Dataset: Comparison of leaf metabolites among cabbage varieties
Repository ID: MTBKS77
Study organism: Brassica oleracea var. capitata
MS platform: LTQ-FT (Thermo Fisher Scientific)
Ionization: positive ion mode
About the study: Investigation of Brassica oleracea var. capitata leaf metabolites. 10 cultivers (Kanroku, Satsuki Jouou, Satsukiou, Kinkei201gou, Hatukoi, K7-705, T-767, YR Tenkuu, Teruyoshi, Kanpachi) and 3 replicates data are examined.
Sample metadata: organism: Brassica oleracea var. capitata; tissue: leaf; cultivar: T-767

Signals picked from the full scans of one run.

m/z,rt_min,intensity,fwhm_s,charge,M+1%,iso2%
241.074,32.55,1.6e4,22,-,-,-
249.206,32.55,1.6e4,12,-,-,-
308.000,32.55,1.4e4,24,-,-,-
381.035,32.67,3.4e4,31,-,-,-
540.604,32.67,2.4e4,25,-,-,-
380.022,32.67,2.3e4,256,-,-,-
811.899,32.71,9.9e3,27,-,-,-
811.876,32.71,9.0e3,39,-,-,-
315.093,32.74,1.4e4,92,-,-,-
540.938,32.74,8.0e3,16,-,-,-
249.206,32.81,2.2e4,25,-,-,-
818.411,32.81,2.1e4,14,-,-,-
1133.739,32.81,1.3e4,25,-,-,-
142.097,32.84,8.4e3,20,-,-,-
199.029,32.87,1.0e4,29,-,-,-
377.047,32.87,8.0e3,33,-,-,-
1123.719,32.90,6.9e3,8,-,-,-
308.000,32.94,1.8e4,41,-,-,-
379.043,32.94,7.6e3,47,-,-,-
1147.754,32.97,7.1e3,14,-,-,-
195.088,33.00,1.2e4,20,-,-,-
224.011,33.00,7.3e3,22,-,-,-
470.356,33.10,2.7e4,27,-,-,-
224.185,33.10,1.5e4,35,-,-,-
541.281,33.13,3.0e4,79,-,-,-
641.269,33.13,1.4e4,41,-,-,-
610.295,33.13,1.2e4,39,-,-,-
810.954,33.13,7.3e3,26,-,-,-
609.234,33.20,8.0e3,69,-,-,-
540.958,33.20,5.4e3,12,-,-,-
224.185,33.23,2.3e4,18,-,-,-
1495.769,33.23,1.9e4,106,-,-,-
727.381,33.23,6.7e3,20,-,-,-
235.173,33.26,7.9e3,27,-,-,-
376.046,33.30,2.1e4,692,-,-,-
540.939,33.30,1.2e4,43,-,-,-
223.575,33.33,1.2e4,29,-,-,-
1126.684,33.40,1.8e4,12,-,-,-
142.097,33.40,1.0e4,21,-,-,-
727.328,33.40,6.7e3,12,-,-,-
610.260,33.46,2.9e4,813,1,34,-
309.997,33.46,1.4e4,58,-,-,-
540.927,33.46,7.5e3,37,-,-,-
818.395,33.46,5.3e3,12,-,-,-
235.166,33.52,5.7e3,12,-,-,-
811.902,33.56,1.7e4,25,-,-,-
249.205,33.59,1.9e4,18,-,-,-
812.417,33.62,1.3e4,44,-,-,-
195.087,33.62,9.1e3,19,-,-,-
380.036,33.65,1.6e4,51,-,-,-
540.623,33.65,1.2e4,17,-,-,-
610.305,33.65,1.0e4,272,-,-,-
224.185,33.69,1.9e4,18,-,-,-
469.348,33.69,1.4e4,16,-,-,-
1133.739,33.69,1.4e4,33,-,-,-
1146.752,33.72,1.2e4,10,-,-,-
612.289,33.72,1.0e4,20,-,-,-
224.011,33.79,1.0e4,15,-,-,-
811.877,33.79,9.1e3,15,-,-,-
1101.734,33.81,1.4e4,26,-,-,-
379.043,33.81,9.3e3,15,-,-,-
224.185,33.84,1.7e4,33,-,-,-
143.118,33.84,1.2e4,28,-,-,-
1102.557,33.84,6.7e3,14,-,-,-
235.185,33.84,6.3e3,22,-,-,-
465.424,33.88,3.4e4,7,-,-,-
249.206,33.88,1.9e4,30,-,-,-
811.376,33.91,2.1e4,798,-,-,-
641.270,33.94,1.2e4,20,-,-,-
381.035,33.97,3.3e4,41,-,-,-
308.000,33.97,1.9e4,35,-,-,-
223.580,33.97,9.5e3,32,-,-,-
315.093,34.00,1.8e4,22,-,-,-
727.327,34.00,9.4e3,16,-,-,-
1102.741,34.00,8.0e3,13,-,-,-
352.243,34.03,1.9e4,9,-,-,-
495.113,34.03,1.3e4,55,-,-,-
610.273,34.09,2.0e4,24,-,-,-
376.020,34.09,7.8e3,13,-,-,-
843.455,34.09,7.5e3,21,-,-,-
249.206,34.12,2.1e4,19,-,-,-
612.289,34.12,1.0e4,28,-,-,-
540.956,34.12,8.9e3,20,-,-,-
551.351,34.15,3.2e4,16,2,52,-
1123.748,34.15,7.1e3,22,-,-,-
352.259,34.15,6.4e3,14,-,-,-
726.377,34.18,7.6e3,20,-,-,-
425.266,34.21,1.2e4,18,-,-,-
223.579,34.21,1.1e4,37,-,-,-
540.593,34.28,1.3e4,88,-,-,-
223.582,34.34,7.7e3,12,-,-,-
309.997,34.37,1.5e4,23,-,-,-
810.452,34.37,9.5e3,49,-,-,-
377.032,34.40,1.7e4,176,-,-,-
315.093,34.40,1.7e4,20,-,-,-
379.043,34.40,8.3e3,27,-,-,-
1118.764,34.47,1.1e4,59,-,-,-
223.576,34.47,1.1e4,53,-,-,-
376.021,34.47,5.2e3,8,-,-,-
309.997,34.50,1.6e4,35,-,-,-
